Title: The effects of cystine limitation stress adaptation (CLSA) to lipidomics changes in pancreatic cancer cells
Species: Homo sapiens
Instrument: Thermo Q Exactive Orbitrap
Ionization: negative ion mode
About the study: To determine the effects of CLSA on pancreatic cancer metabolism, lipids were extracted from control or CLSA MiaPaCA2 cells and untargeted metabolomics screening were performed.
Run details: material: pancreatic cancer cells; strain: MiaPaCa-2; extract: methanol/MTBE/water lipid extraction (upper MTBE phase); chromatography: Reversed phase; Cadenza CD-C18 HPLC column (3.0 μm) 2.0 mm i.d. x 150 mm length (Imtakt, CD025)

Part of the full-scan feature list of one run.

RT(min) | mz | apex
4.12 | 322.115 | 6.6e4
4.12 | 371.195 | 6.5e4
4.12 | 323.091 | 6.1e4
4.12 | 378.919 | 6.1e4
4.12 | 320.099 | 6.0e4
4.17 | 307.195 | 4.9e5
4.17 | 443.302 | 3.8e5
4.17 | 463.219 | 3.5e5
4.17 | 315.145 | 3.1e5
4.17 | 405.177 | 2.8e5
4.17 | 337.206 | 2.8e5
4.17 | 245.176 | 2.7e5
4.17 | 535.352 | 2.7e5
4.17 | 389.182 | 2.7e5
4.17 | 505.318 | 2.4e5
4.17 | 447.188 | 2.4e5
4.17 | 359.171 | 2.2e5
4.17 | 481.229 | 2.1e5
4.17 | 521.260 | 2.1e5
4.17 | 206.974 | 2.0e5
4.17 | 447.225 | 2.0e5
4.17 | 301.093 | 1.9e5
4.17 | 897.088 | 1.9e5
4.17 | 407.157 | 1.7e5
4.17 | 307.140 | 1.7e5
4.17 | 449.204 | 1.7e5
4.17 | 378.141 | 1.6e5
4.17 | 309.147 | 1.6e5
4.17 | 321.156 | 1.6e5
4.17 | 387.167 | 1.6e5
4.17 | 535.240 | 1.6e5
4.17 | 423.188 | 1.6e5
4.17 | 510.220 | 1.5e5
4.17 | 509.224 | 1.5e5
4.17 | 419.156 | 1.5e5
4.17 | 316.948 | 1.5e5
4.17 | 291.145 | 1.4e5
4.17 | 421.209 | 1.3e5
4.17 | 474.880 | 1.3e5
4.17 | 313.130 | 1.3e5
4.17 | 454.194 | 1.3e5
4.17 | 519.245 | 1.3e5
4.17 | 365.182 | 1.2e5
4.17 | 331.177 | 1.2e5
4.17 | 287.150 | 1.2e5
4.17 | 362.155 | 1.2e5
4.17 | 239.060 | 1.2e5
4.17 | 526.215 | 1.1e5
4.17 | 202.081 | 1.1e5
4.17 | 349.115 | 1.1e5
4.17 | 380.157 | 1.1e5
4.17 | 503.250 | 1.0e5
4.17 | 480.209 | 9.4e4
4.17 | 472.882 | 9.4e4
4.17 | 450.198 | 8.1e4
4.17 | 505.266 | 7.4e4
4.17 | 438.162 | 6.1e4
4.17 | 376.170 | 5.8e4
4.17 | 451.219 | 5.7e4
4.17 | 410.167 | 5.6e4
4.21 | 317.161 | 2.8e5
4.21 | 537.256 | 2.2e5
4.21 | 335.135 | 2.0e5
4.21 | 373.187 | 1.7e5
4.21 | 305.161 | 1.7e5
4.21 | 505.230 | 1.7e5
4.21 | 357.156 | 1.5e5
4.21 | 445.209 | 1.4e5
4.21 | 216.096 | 1.4e5
4.21 | 421.172 | 1.4e5
4.21 | 291.109 | 1.4e5
4.21 | 401.146 | 1.3e5
4.21 | 260.122 | 1.3e5
4.21 | 205.072 | 1.2e5
4.21 | 167.072 | 1.2e5
4.21 | 385.151 | 1.2e5
4.21 | 361.187 | 1.2e5
4.21 | 593.283 | 1.0e5
4.21 | 597.305 | 9.8e4
4.21 | 496.204 | 9.8e4
4.21 | 482.189 | 8.4e4
4.26 | 388.253 | 4.4e5
4.26 | 379.226 | 2.3e5
4.26 | 339.291 | 1.7e5
4.26 | 334.115 | 1.4e5
4.26 | 494.225 | 1.2e5
4.26 | 459.224 | 1.1e5
4.26 | 342.265 | 1.0e5
4.26 | 381.223 | 9.9e4
4.26 | 417.213 | 9.9e4
4.26 | 365.146 | 9.4e4
4.26 | 519.209 | 9.3e4
4.26 | 263.077 | 8.6e4
4.26 | 341.161 | 8.4e4
4.26 | 338.110 | 8.2e4
4.26 | 397.220 | 7.9e4
4.26 | 349.187 | 7.6e4
4.30 | 616.365 | 1.4e5
4.30 | 257.213 | 1.1e5
4.30 | 422.268 | 8.7e4
4.30 | 331.104 | 7.9e4
4.36 | 480.274 | 1.2e5
4.36 | 313.239 | 1.2e5
4.36 | 278.176 | 8.2e4
4.36 | 176.844 | 6.9e4
4.36 | 216.014 | 6.7e4
4.36 | 403.124 | 6.5e4
4.36 | 293.125 | 6.2e4
4.36 | 150.057 | 6.1e4
4.36 | 186.114 | 5.6e4
4.40 | 444.334 | 3.7e5
4.40 | 145.925 | 1.4e5
4.45 | 795.279 | 2.2e5
4.45 | 445.297 | 1.9e5
4.45 | 443.350 | 1.3e5
4.49 | 671.270 | 7.9e4
4.49 | 201.150 | 7.8e4
4.49 | 219.103 | 6.8e4
4.53 | 381.232 | 1.7e5
4.53 | 464.266 | 1.3e5
4.53 | 596.298 | 1.2e5
4.53 | 285.244 | 9.8e4
4.53 | 387.129 | 9.4e4
4.58 | 698.291 | 5.9e5
4.58 | 470.349 | 3.6e5
4.58 | 727.306 | 3.3e5
4.58 | 347.244 | 2.3e5
4.58 | 204.957 | 1.6e5
4.58 | 420.197 | 1.2e5
4.58 | 481.230 | 1.1e5
4.58 | 459.149 | 1.1e5
4.58 | 505.192 | 7.2e4
4.62 | 269.212 | 6.3e5
4.62 | 452.279 | 3.1e5
4.62 | 355.020 | 1.3e5
4.62 | 577.288 | 5.6e4
4.67 | 452.315 | 2.7e5
4.67 | 383.328 | 2.2e5
4.67 | 189.922 | 1.3e5
4.67 | 321.211 | 1.2e5
4.67 | 186.086 | 8.8e4
4.70 | 343.249 | 3.7e5
4.70 | 316.213 | 2.0e5
4.70 | 368.281 | 1.5e5
4.70 | 230.987 | 1.2e5
4.70 | 507.333 | 1.1e5
4.70 | 462.344 | 9.3e4
4.70 | 159.031 | 6.9e4
4.73 | 676.310 | 1.1e5
4.73 | 231.051 | 1.0e5
4.77 | 154.975 | 6.3e5
4.77 | 608.319 | 3.6e5
4.77 | 425.258 | 1.8e5
4.77 | 225.114 | 9.9e4
4.77 | 274.138 | 9.6e4
4.77 | 517.229 | 9.3e4
4.80 | 437.204 | 1.2e5
4.80 | 401.253 | 1.2e5
4.80 | 223.020 | 1.1e5
4.80 | 521.224 | 1.1e5
4.80 | 441.248 | 9.1e4
4.80 | 233.067 | 8.9e4
4.80 | 390.250 | 8.3e4
4.84 | 478.331 | 5.9e5
4.84 | 363.231 | 3.6e5
4.84 | 285.207 | 1.3e5
4.84 | 569.299 | 1.1e5
4.84 | 274.101 | 1.1e5
4.84 | 546.281 | 1.0e5
4.84 | 277.129 | 9.9e4
4.84 | 637.310 | 9.0e4
4.89 | 413.247 | 3.2e5
4.89 | 393.232 | 2.6e5
4.89 | 561.257 | 8.0e4
4.89 | 519.209 | 6.7e4
4.92 | 273.017 | 1.5e5
4.92 | 401.182 | 1.4e5
4.92 | 554.327 | 1.2e5
4.92 | 469.285 | 1.1e5
4.92 | 634.336 | 1.1e5
4.97 | 144.924 | 6.8e5
4.97 | 440.266 | 2.4e5
4.97 | 491.339 | 1.0e5
4.97 | 491.264 | 9.9e4
5.02 | 480.311 | 2.3e5
5.02 | 164.958 | 1.4e5
5.02 | 520.266 | 9.1e4
5.02 | 358.995 | 6.1e4
5.05 | 245.140 | 7.9e4
5.05 | 538.255 | 6.0e4
5.05 | 450.198 | 5.5e4
5.09 | 450.360 | 2.0e5
5.09 | 295.228 | 1.7e5
5.09 | 466.295 | 1.2e5
5.09 | 248.086 | 6.8e4
5.09 | 422.167 | 6.4e4
5.09 | 232.945 | 6.2e4
5.09 | 191.015 | 5.8e4
5.09 | 270.216 | 5.6e4
5.13 | 429.287 | 1.3e5
